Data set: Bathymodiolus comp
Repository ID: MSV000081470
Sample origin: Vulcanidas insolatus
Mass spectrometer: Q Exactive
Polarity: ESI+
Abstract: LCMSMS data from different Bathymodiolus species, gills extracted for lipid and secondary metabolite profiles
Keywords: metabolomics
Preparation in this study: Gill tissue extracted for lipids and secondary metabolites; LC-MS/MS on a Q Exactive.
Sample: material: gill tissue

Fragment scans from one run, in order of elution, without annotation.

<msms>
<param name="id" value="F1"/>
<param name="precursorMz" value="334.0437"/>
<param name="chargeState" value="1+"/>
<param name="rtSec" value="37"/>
<Mz>80.9484 82.9454 96.9222 98.9195 112.8960 120.0034 140.0681 141.0716 156.0422 166.0839 169.9858 184.9798 185.9600 186.9626 187.9570 215.9232 216.9246 217.9209 275.0027 292.0173 293.0137 311.0250</Mz>
<y>4336 3020 1181 605 1299 2467 10000 622 1759 1104 5083 424 892 357 605 1209 329 583 429 455 2566 452</y>
</msms>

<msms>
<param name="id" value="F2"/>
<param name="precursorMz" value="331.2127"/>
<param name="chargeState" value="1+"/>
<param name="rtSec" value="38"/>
<Mz>80.9484 82.9454 96.9222 98.9194 98.9846 120.0035 135.9773 140.0682 141.0718 153.9910 156.0421 166.0840 169.9859 184.9798 213.9259 214.0061 214.9266 215.9229 271.0642 273.0060 291.0165 331.2089</Mz>
<y>6162 900 2729 1193 585 1276 356 10000 361 696 3169 1133 2698 4287 2148 659 401 1201 424 544 2028 4426</y>
</msms>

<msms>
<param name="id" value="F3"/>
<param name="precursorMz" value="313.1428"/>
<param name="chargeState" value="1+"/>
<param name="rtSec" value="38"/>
<Mz>80.9484 82.9454 96.9222 98.9194 112.8960 114.8934 120.0034 135.9772 140.0681 141.0718 156.0422 164.9203 166.0839 167.0874 169.9858 181.0098 182.0579 185.9599 187.9569 196.8679 252.9816 254.9784</Mz>
<y>6235 2258 575 717 954 305 5508 1387 10000 453 790 327 9238 378 1617 554 346 1307 514 604 881 1295</y>
</msms>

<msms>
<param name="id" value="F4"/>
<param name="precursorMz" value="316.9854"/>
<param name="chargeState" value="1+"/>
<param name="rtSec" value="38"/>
<Mz>80.9484 82.9454 96.9222 112.8960 140.0681 156.0421 169.9857 184.9797 185.9600 201.9340</Mz>
<y>991 476 715 585 3135 392 10000 575 2067 593</y>
</msms>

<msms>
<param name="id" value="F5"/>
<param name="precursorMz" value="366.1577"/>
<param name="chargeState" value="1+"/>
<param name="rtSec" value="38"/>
<Mz>80.9484 82.9455 96.9222 98.9195 112.8960 114.8935 120.0034 134.0190 135.9772 140.0682 156.0421 166.0839 169.9859 182.0578 185.9599 187.9572 190.0510 213.9258 249.0755 249.9700 250.0773 366.1536</Mz>
<y>2100 578 1978 622 1602 1470 3789 809 561 5791 2715 2441 1201 1273 853 652 399 399 10000 492 749 664</y>
</msms>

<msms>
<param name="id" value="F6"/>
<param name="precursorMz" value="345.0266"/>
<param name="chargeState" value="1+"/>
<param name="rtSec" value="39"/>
<Mz>80.9484 96.9222 98.9194 112.8960 120.0034 140.0681 153.9909 156.0421 169.9857 214.0060</Mz>
<y>471 742 318 696 675 10000 323 1077 4438 462</y>
</msms>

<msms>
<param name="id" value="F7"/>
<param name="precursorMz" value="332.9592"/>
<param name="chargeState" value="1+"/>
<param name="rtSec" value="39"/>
<Mz>80.9484 82.9454 90.9771 96.9222 98.9194 112.8960 120.0034 140.0681 141.0717 156.0421 166.0839 169.9857 184.9797 185.9599 200.9535 201.9341 213.9261 214.0061 215.9231 273.0056 291.0164 292.0170</Mz>
<y>3733 1183 372 1929 1241 1251 3496 8027 517 2094 900 4294 3784 10000 374 1122 407 420 1339 426 1399 381</y>
</msms>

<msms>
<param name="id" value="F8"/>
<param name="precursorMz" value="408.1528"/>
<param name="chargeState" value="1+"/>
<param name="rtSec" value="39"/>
<Mz>80.9484 96.9222 98.9193 112.8960 114.8934 120.0033 135.9771 140.0681 141.0718 156.0421 164.9206 166.0838 169.9857 182.0577 185.9601 201.9339 223.9547 231.8972 265.0700 291.0859 292.0366 347.9497</Mz>
<y>1552 3298 1926 1617 1226 2308 1915 10000 552 4548 561 2461 2615 499 2651 1101 494 714 802 1442 922 450</y>
</msms>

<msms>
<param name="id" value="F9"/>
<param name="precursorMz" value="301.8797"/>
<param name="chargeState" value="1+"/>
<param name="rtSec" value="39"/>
<Mz>80.9484 96.9221 112.8959 120.0033 140.0681 153.9909 156.0420 158.0399 158.1175 160.1330 166.0838 169.9857 184.0557 184.9797 185.9600 218.9834 219.9844 232.0152 240.2320 242.9382 260.0096 261.0109</Mz>
<y>2986 1718 1783 1880 6274 540 2852 565 374 323 3159 8052 831 2067 10000 1611 575 443 1771 496 781 405</y>
</msms>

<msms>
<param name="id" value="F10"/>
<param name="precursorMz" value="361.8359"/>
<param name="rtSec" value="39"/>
<Mz>80.9484 82.9454 96.9222 98.9194 112.8960 114.8933 120.0034 140.0682 141.0718 156.0421 157.0457 166.0838 169.9858 184.9797 185.9600 187.9569 214.0061 229.9800 302.9638 303.1395</Mz>
<y>1628 362 1224 690 1417 534 3660 7930 423 6567 382 588 4434 556 10000 1118 1760 311 660 420</y>
</msms>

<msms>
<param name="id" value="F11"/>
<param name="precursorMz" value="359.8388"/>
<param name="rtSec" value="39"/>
<Mz>80.9484 96.9222 98.9195 112.8961 120.0034 140.0682 153.9909 156.0421 166.0839 169.9858 182.0580 184.9799 185.9600 214.0062 242.9384 300.9882 302.9639</Mz>
<y>1232 1876 312 1331 996 6235 683 2463 1926 7261 495 729 10000 609 410 456 307</y>
</msms>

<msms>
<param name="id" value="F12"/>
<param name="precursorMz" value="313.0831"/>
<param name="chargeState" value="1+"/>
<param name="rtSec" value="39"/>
<Mz>80.9484 82.9454 96.9222 98.9194 112.8960 120.0034 135.9772 140.0682 141.0719 156.0422 164.9208 166.0840 167.0876 169.9858 181.0097 182.0578 185.9601 187.9570 196.8681 252.9813 254.9786</Mz>
<y>4810 1190 398 534 668 2922 1164 10000 326 721 463 9907 378 647 425 387 789 354 975 515 837</y>
</msms>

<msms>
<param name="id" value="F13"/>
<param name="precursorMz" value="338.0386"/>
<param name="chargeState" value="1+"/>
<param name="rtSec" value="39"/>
<Mz>80.9484 96.9222 104.1073 112.8960 114.8934 134.0187 140.0682 153.9910 156.0421 164.0292 164.9205 166.0838 169.9857 180.8944 182.0579 185.9604 190.0505 191.0400 192.0244 221.0185 222.8790 280.0917</Mz>
<y>1562 5703 1329 840 711 723 10000 1295 1801 482 1554 2979 2622 768 626 962 478 450 1153 1830 407 2279</y>
</msms>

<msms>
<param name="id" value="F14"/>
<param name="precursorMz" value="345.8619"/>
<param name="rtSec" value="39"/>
<Mz>80.9484 96.9222 98.9193 112.8960 120.0034 140.0682 141.0717 153.9910 156.0421 169.9653 169.9858 171.9807 214.0061</Mz>
<y>545 1030 417 482 532 10000 607 319 1650 380 7695 330 494</y>
</msms>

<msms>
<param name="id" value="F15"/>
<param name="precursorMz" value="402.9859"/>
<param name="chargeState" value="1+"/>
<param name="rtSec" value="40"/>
<Mz>80.9484 96.9222 112.8960 120.0034 140.0682 141.0717 156.0421 166.0840 169.9858 182.0578</Mz>
<y>337 673 993 636 10000 309 1455 440 3792 488</y>
</msms>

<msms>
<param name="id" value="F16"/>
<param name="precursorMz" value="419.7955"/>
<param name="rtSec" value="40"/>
<Mz>80.9484 96.9222 98.9194 112.8960 114.8933 120.0034 135.9772 140.0682 141.0718 156.0422 157.0459 166.0840 169.9858 185.9600 187.9569 214.0061 242.9383 276.0924 277.0883 300.9876 302.9636 361.0027</Mz>
<y>1024 1462 666 1979 647 2573 347 10000 483 9902 518 1300 5854 8691 760 507 489 476 398 473 1094 662</y>
</msms>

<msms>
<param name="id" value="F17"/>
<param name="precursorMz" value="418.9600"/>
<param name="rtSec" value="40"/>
<Mz>80.9484 96.9222 98.9194 112.8959 114.8933 120.0033 140.0681 141.0716 156.0421 166.0838 169.9857 185.9598 187.9566 214.0061 240.2319 242.9383 271.0641 275.0908 276.0921 300.9875 302.9634 361.0025</Mz>
<y>923 1302 486 1663 517 1670 8867 439 10000 1609 4851 5820 509 514 384 597 472 1334 456 584 1055 792</y>
</msms>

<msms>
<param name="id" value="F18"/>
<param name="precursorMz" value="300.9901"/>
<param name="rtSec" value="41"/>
<Mz>80.9484 96.9222 112.8959 114.8934 140.0681 153.9909 156.0421 157.0459 158.0401 158.1175 164.9205 166.0839 169.9858 182.0578 183.0612 184.0557 184.9797 185.9601 218.9836 240.2320 242.9382 260.0096</Mz>
<y>1370 950 848 312 2141 751 455 306 588 484 312 867 10000 654 710 939 2007 6167 729 973 792 442</y>
</msms>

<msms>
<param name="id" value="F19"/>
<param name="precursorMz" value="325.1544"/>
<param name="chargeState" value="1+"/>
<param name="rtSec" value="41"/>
<Mz>80.9485 82.9455 96.9223 98.9196 112.8961 114.8936 120.0035 135.9772 140.0683 141.0718 149.9932 150.0137 156.0422 169.9859 182.0580 183.0614 184.9800 185.9601 257.1471 265.0702 266.0721 266.9988</Mz>
<y>4988 2197 798 433 2104 310 7119 1009 10000 749 419 453 1333 6802 8989 352 324 1434 612 947 452 823</y>
</msms>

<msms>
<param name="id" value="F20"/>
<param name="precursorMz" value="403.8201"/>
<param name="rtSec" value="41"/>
<Mz>80.9484 96.9222 112.8960 114.8933 120.0033 140.0681 141.0716 156.0421 166.0838 169.9651 169.9857 182.0577</Mz>
<y>403 890 869 340 443 10000 585 1665 433 474 6528 451</y>
</msms>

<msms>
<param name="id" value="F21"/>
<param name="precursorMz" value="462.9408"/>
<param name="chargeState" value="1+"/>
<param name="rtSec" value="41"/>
<Mz>96.9222 112.8960 114.8934 120.0034 140.0682 141.0717 156.0421 166.0840 169.9858 182.0577 185.9599 257.1472 319.1269 331.9766 345.1424</Mz>
<y>654 1183 357 499 10000 548 3140 626 3386 658 701 304 640 360 643</y>
</msms>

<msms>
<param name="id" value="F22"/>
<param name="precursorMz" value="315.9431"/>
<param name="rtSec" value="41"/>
<Mz>80.9484 82.9454 96.9221 140.0681 141.0715 169.9857 184.9796 185.9600 257.1470</Mz>
<y>1044 526 306 10000 564 6724 832 1042 1055</y>
</msms>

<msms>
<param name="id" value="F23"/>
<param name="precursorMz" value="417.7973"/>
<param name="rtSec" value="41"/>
<Mz>80.9484 96.9222 98.9193 112.8960 114.8933 120.0034 135.9772 140.0682 153.9911 156.0421 166.0838 169.9652 169.9857 182.0578 184.9795 185.9599 240.2323 242.9386 271.0642 275.0909 300.9874 302.9629</Mz>
<y>917 1827 359 1713 430 899 444 9746 549 4824 2803 307 6675 474 312 10000 387 720 635 1412 975 343</y>
</msms>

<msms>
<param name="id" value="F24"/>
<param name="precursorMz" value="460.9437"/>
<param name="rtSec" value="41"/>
<Mz>80.9483 96.9221 112.8959 120.0033 135.9771 140.0681 141.0717 156.0421 166.0838 169.9651 169.9857 182.0578 185.9597</Mz>
<y>309 706 909 553 328 10000 338 2078 1304 345 3501 765 564</y>
</msms>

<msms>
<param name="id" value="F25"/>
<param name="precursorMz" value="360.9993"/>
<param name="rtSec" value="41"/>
<Mz>80.9484 82.9454 96.9222 98.9193 112.8960 114.8933 120.0034 140.0682 141.0717 153.9909 156.0421 166.0839 169.9858 184.9799 185.9599 186.9625 187.9568 214.0062 242.9384 302.9630 303.1398 361.0021</Mz>
<y>1868 321 1015 630 1194 438 2404 8457 412 355 10000 1211 5596 911 7900 400 966 2246 342 720 533 379</y>
</msms>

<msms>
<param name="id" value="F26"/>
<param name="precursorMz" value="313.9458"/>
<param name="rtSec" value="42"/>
<Mz>80.9484 82.9454 120.0034 135.9771 140.0681 166.0838 167.0873 185.9600 196.8678 257.1471</Mz>
<y>2023 671 1005 689 10000 4158 453 367 326 604</y>
</msms>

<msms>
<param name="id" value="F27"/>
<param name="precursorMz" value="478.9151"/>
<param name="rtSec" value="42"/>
<Mz>80.9483 96.9222 98.9194 112.8960 114.8933 120.0034 140.0681 141.0718 156.0420 157.0456 158.0401 166.0838 169.9857 182.0576 184.9794 185.9598 187.9570 302.9635 304.9622 331.9760 361.0022</Mz>
<y>470 774 398 1583 775 1124 10000 492 9932 472 681 941 2815 438 344 5029 644 743 395 693 393</y>
</msms>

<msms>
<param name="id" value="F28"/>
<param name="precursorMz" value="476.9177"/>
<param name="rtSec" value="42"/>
<Mz>80.9483 96.9222 98.9194 112.8960 114.8931 120.0034 135.9771 140.0681 141.0718 153.9907 156.0421 166.0839 169.9857 182.0579 185.9598 187.9569 214.0056 242.9385 243.9185 300.9876 302.9635 361.0026</Mz>
<y>586 1137 387 1566 536 956 533 10000 445 385 9502 2090 3735 1031 7261 587 361 401 455 1038 880 595</y>
</msms>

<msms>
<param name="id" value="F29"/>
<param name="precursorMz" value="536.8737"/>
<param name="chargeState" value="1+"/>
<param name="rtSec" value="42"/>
<Mz>96.9223 112.8960 114.8933 120.0034 135.9770 140.0681 141.0717 156.0420 157.0458 158.0398 166.0838 169.9857 182.0577 185.9598 187.9565 257.1469 300.9874 302.9634 331.9758 361.0022</Mz>
<y>627 1232 504 670 301 10000 493 9756 459 529 1108 2054 778 3389 374 348 370 436 528 392</y>
</msms>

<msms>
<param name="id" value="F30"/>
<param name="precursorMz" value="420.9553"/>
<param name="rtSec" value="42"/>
<Mz>80.9483 82.9453 96.9221 98.9193 112.8959 114.8933 120.0033 140.0681 141.0716 156.0420 157.0457 158.0399 164.9204 166.0837 169.9857 185.9598 187.9566 302.9630 304.9609</Mz>
<y>914 335 857 570 2107 809 2192 10000 560 9946 556 854 373 747 3640 4172 798 759 634</y>
</msms>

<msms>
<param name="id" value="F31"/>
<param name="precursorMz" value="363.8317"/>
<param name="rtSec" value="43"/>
<Mz>80.9484 82.9454 96.9222 98.9194 112.8960 114.8934 120.0034 140.0681 141.0718 156.0421 157.0461 158.0399 166.0838 169.9857 180.8947 185.9599 186.9626 187.9569 190.0509 200.9537 201.9336 304.9616</Mz>
<y>2280 986 1393 1058 2053 1251 6050 10000 740 6841 507 1113 2421 5322 466 9468 479 3203 569 494 522 626</y>
</msms>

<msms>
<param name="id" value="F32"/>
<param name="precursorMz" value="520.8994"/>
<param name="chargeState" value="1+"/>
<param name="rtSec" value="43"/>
<Mz>96.9222 112.8960 114.8933 120.0033 140.0682 141.0718 156.0422 166.0839 169.9859 182.0579 185.9598 257.1469 316.9837</Mz>
<y>536 907 357 417 10000 492 3643 851 2006 994 704 381 351</y>
</msms>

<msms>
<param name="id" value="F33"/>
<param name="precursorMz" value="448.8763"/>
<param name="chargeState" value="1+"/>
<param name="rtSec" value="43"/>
<Mz>59.0612 80.9484 96.9222 98.9193 112.8960 120.0034 140.0681 141.0718 156.0421 157.0458 158.0399 166.0838 169.9857 182.0578 184.9797 185.9598 201.9340 257.1466 316.9833 331.9767 332.9557</Mz>
<y>793 564 1360 627 897 1362 10000 498 4792 312 371 1383 4219 742 554 7827 991 635 609 922 882</y>
</msms>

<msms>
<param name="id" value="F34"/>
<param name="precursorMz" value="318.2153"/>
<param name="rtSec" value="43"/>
<Mz>80.9484 82.9455 96.9222 112.8960 140.0681 144.1019 145.1052 156.0420 166.0839 169.9857 170.9889 171.9809 175.1189 182.0578 185.9599 201.9342</Mz>
<y>606 310 870 999 3347 10000 344 1165 438 1180 384 437 3066 394 550 1510</y>
</msms>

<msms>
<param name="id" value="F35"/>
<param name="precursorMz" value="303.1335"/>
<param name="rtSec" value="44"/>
<Mz>80.9484 82.9454 96.9221 98.9193 112.8960 114.8933 120.0033 140.0681 141.0716 156.0420 160.0368 160.1331 166.0837 167.0874 169.9856 171.9805 184.9796 185.9599 186.0608 187.9568 204.0716 245.0053</Mz>
<y>2322 306 687 478 1323 562 3774 6011 354 8379 374 6372 10000 442 1453 435 1279 4883 318 813 321 493</y>
</msms>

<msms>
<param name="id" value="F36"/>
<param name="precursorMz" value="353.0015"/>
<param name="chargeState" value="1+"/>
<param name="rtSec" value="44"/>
<Mz>59.0611 80.9484 96.9222 98.9194 112.8960 118.0865 120.0034 140.0681 141.0719 156.0422 164.9205 166.0839 169.9858 235.0565 295.1085</Mz>
<y>542 620 513 362 326 361 3557 10000 360 687 461 900 4104 342 399</y>
</msms>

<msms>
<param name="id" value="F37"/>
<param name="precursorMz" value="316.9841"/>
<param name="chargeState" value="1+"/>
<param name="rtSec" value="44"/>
<Mz>80.9484 112.8959 140.0681 141.0718 144.1018 169.9857 175.1189 184.9797 185.9600 201.9340 257.1471</Mz>
<y>571 407 3679 308 4973 10000 1599 434 1937 552 317</y>
</msms>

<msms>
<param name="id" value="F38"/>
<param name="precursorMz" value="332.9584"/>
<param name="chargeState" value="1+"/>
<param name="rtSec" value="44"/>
<Mz>80.9484 82.9454 96.9222 98.9194 112.8961 118.0864 120.0034 140.0682 141.0717 144.1019 156.0421 164.9206 166.0838 169.9858 184.9798 185.9600 200.9535 201.9345 215.9230 291.0165</Mz>
<y>1580 507 1123 662 719 357 3589 6592 443 497 2150 337 905 3591 2769 10000 305 913 597 787</y>
</msms>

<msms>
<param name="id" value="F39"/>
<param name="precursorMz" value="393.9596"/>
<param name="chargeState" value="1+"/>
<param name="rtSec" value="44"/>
<Mz>80.9484 96.9222 112.8960 114.8935 120.0034 135.9771 140.0682 141.0719 156.0422 164.9206 166.0839 169.9859 180.8944 182.0579 185.9599 187.9571 201.9339 219.0829 251.0727 276.0926 277.0883</Mz>
<y>411 485 1046 577 2397 459 10000 679 1881 356 1873 2123 1005 801 2695 948 1293 1769 397 737 851</y>
</msms>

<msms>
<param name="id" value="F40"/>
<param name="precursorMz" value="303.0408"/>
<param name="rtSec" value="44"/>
<Mz>80.9484 96.9221 112.8960 120.0034 140.0681 156.0421 160.0369 160.1332 166.0838 167.0873 169.9857 184.9797 185.9600 187.9571</Mz>
<y>1057 331 609 2130 3821 5796 401 6924 10000 332 859 732 2146 359</y>
</msms>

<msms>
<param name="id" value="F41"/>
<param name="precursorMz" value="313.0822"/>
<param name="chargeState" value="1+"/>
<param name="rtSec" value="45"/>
<Mz>80.9483 82.9454 94.0655 120.0033 135.9771 138.0543 140.0681 156.0420 166.0837 167.0873 169.9856 175.1188 176.1227 179.0902 181.0094 182.0575 185.9597 196.8679 197.1007 219.0827 254.9785</Mz>
<y>1290 338 1198 1583 583 603 6802 749 10000 440 311 3984 415 1014 413 435 480 427 874 870 351</y>
</msms>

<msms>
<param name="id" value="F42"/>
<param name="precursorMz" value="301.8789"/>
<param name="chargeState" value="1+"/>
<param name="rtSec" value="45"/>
<Mz>80.9483 96.9221 112.8959 120.0033 140.0681 144.1018 153.9909 156.0420 158.0399 158.1175 160.0369 160.1331 166.0838 169.9856 170.9888 182.0577 184.0556 184.9796 185.9599 240.2319</Mz>
<y>966 1215 1376 1097 5068 479 724 4993 2230 887 303 2427 8535 10000 331 417 3718 1191 7720 1875</y>
</msms>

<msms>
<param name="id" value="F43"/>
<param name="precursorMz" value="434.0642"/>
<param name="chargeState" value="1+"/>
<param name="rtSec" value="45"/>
<Mz>96.9221 112.8959 120.0033 140.0681 141.0717 156.0420 166.0838 169.9857 182.0578 185.9598 201.9339 219.0827 257.1469 316.9828</Mz>
<y>301 540 380 10000 369 3352 1160 2347 432 1642 731 405 339 565</y>
</msms>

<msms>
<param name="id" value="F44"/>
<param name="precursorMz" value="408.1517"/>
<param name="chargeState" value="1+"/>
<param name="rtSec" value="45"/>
<Mz>96.9222 98.9194 112.8959 114.8934 118.0865 120.0034 135.9771 140.0681 141.0717 156.0421 158.0405 164.9202 166.0838 169.9857 175.1191 182.0579 185.9601 201.9340 219.0829 235.0568 291.0862 292.0365</Mz>
<y>598 457 467 429 1024 1575 1559 10000 635 3696 304 489 1572 1371 364 617 1606 834 2234 862 402 659</y>
</msms>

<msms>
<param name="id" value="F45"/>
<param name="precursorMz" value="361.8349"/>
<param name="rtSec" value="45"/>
<Mz>80.9484 96.9222 98.9193 112.8960 114.8933 120.0034 140.0681 141.0718 153.9906 156.0420 157.0457 164.9205 166.0838 169.9857 171.9809 185.9599 187.9569 214.0061 218.1388 229.9803</Mz>
<y>629 822 387 933 488 2030 8135 471 335 10000 643 438 1841 3979 310 6353 907 1919 355 343</y>
</msms>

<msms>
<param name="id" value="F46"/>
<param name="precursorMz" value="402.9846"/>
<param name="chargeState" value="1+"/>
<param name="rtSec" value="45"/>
<Mz>120.0034 140.0681 156.0421 166.0839 169.9858 182.0579 219.0828 271.0640</Mz>
<y>527 10000 1914 498 1608 575 1022 384</y>
</msms>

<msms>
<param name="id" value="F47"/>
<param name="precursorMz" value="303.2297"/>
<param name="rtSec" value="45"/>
<Mz>80.9484 120.0034 140.0681 156.0421 160.0368 160.1331 166.0838 167.0872 169.9857 184.9798 185.9599</Mz>
<y>462 945 2233 4448 396 6099 10000 372 469 310 1072</y>
</msms>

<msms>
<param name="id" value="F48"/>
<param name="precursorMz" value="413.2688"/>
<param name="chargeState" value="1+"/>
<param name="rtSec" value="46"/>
<Mz>120.0034 140.0681 141.0717 150.0137 156.0421 164.9203 166.0838 169.9857 182.0577 185.9599 219.0829 301.1409 413.2659</Mz>
<y>972 10000 820 495 1720 348 2339 2263 705 1013 755 759 1138</y>
</msms>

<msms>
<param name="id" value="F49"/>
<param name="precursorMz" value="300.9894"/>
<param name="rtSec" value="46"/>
<Mz>120.0810 140.0681 144.1018 153.9909 156.0421 157.0457 158.0400 158.1175 166.0839 169.9857 182.0578 183.0612 184.0556 184.9797 185.9600 192.0242 240.2321</Mz>
<y>406 806 603 753 1302 869 1545 497 521 10000 1627 1908 2529 352 1119 315 1918</y>
</msms>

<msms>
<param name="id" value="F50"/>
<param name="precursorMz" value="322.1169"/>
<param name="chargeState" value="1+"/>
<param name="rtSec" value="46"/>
<Mz>60.0564 118.0865 140.0681 166.0839 169.9858 175.1189 176.0657 176.1229 180.0995 182.0578 191.0766 197.1010 214.0060 262.0708</Mz>
<y>407 756 1987 1526 597 10000 662 323 547 390 1340 477 710 448</y>
</msms>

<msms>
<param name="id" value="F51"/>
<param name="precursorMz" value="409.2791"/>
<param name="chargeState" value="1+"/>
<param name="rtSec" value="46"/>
<Mz>118.0864 120.0034 135.9771 140.0681 141.0716 156.0420 158.0400 164.9206 166.0838 169.9857 175.1189 182.0577 185.9599 201.9341 203.9315 219.0828 235.0565 235.1646 262.9979 292.0367 292.1978 294.1022</Mz>
<y>10000 1355 1067 6802 734 3721 363 620 2690 1486 3975 955 1385 1115 466 2456 1322 349 533 388 675 308</y>
</msms>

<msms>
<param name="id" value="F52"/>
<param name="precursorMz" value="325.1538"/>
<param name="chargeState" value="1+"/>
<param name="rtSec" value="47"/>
<Mz>120.0034 140.0681 156.0421 169.9858 182.0578 183.0612 185.9599 265.0703</Mz>
<y>1255 1752 1014 1676 10000 308 492 369</y>
</msms>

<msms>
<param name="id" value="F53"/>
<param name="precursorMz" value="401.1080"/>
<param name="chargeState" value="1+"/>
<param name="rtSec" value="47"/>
<Mz>120.0033 127.0325 128.0408 140.0681 153.9909 156.0421 156.0588 166.0839 168.0767 169.9858 170.0924 179.0903 185.9601 197.1009 200.0493 201.0565 202.0644 219.0827 234.0365 271.0639 283.1628 401.1060</Mz>
<y>547 7749 754 4343 582 1129 892 1538 10000 1008 1489 471 678 1160 668 2366 4666 1196 2454 1333 380 6387</y>
</msms>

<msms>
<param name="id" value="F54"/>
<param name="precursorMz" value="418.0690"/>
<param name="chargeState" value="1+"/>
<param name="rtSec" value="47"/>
<Mz>118.0865 140.0681 156.0421 166.0838 169.9857 185.9597 214.0062 219.0827 235.0567 240.2320 271.0640 287.0372 301.2847 361.0035</Mz>
<y>1296 10000 2607 1302 1740 581 362 589 594 1976 4788 350 882 436</y>
</msms>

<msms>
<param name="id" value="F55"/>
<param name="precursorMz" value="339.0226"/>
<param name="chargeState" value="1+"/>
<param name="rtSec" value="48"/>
<Mz>140.0681 150.0137 156.0421 164.9205 166.0839 169.9858 174.0138 174.9978 175.1190 184.9798 185.9599 191.0403 191.0767 191.1137 192.0243 200.0402 214.0063 219.0827 229.9801 321.0545</Mz>
<y>3296 383 525 386 936 4507 500 723 2134 499 353 369 1528 373 10000 350 508 370 1783 330</y>
</msms>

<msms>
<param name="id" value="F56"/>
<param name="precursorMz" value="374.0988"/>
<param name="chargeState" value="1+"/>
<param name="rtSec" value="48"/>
<Mz>86.0970 118.0865 129.1023 140.0681 169.9858 184.9798 185.9599 219.0827 227.1003 245.0980 249.0825 265.0558 285.0383</Mz>
<y>320 438 327 1371 10000 500 757 878 1360 318 722 385 699</y>
</msms>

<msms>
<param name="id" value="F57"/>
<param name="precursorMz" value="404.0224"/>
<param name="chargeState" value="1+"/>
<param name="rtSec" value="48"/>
<Mz>127.0325 129.0283 140.0681 156.0421 166.0841 168.0767 169.0809 169.9857 170.0934 200.0397 202.0643 204.0593 214.0062 219.0827 229.9801 235.0571 236.0322 249.0824 257.1471 271.0643 278.9931 295.0452</Mz>
<y>2053 1576 6377 3220 811 3601 655 10000 550 585 955 791 1803 685 1859 705 793 984 1202 1119 1180 558</y>
</msms>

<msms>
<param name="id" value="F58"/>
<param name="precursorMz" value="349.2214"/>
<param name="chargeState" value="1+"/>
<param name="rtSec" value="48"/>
<Mz>60.0567 70.0659 84.0816 118.0870 120.0038 140.0687 156.0428 158.0405 166.0846 175.1197 180.8951 184.9807 185.9607 200.0415 201.9350 215.1148 219.0836 229.9808 232.1409 233.1136 233.1432 272.9838</Mz>
<y>339 489 459 3796 525 994 535 371 914 7271 731 1012 2568 378 2961 460 1932 351 10000 530 431 340</y>
</msms>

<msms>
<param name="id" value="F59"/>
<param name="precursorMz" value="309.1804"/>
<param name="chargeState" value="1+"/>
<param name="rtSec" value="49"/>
<Mz>118.0869 119.0903 140.0687 166.0845 167.0880 169.9864 191.1146 309.1793</Mz>
<y>3408 325 2209 10000 365 567 1206 718</y>
</msms>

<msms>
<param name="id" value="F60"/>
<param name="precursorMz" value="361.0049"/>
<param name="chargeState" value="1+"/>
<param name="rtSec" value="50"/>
<Mz>169.9858 185.9599 214.0062 229.9801 361.0032</Mz>
<y>1964 676 10000 1272 1053</y>
</msms>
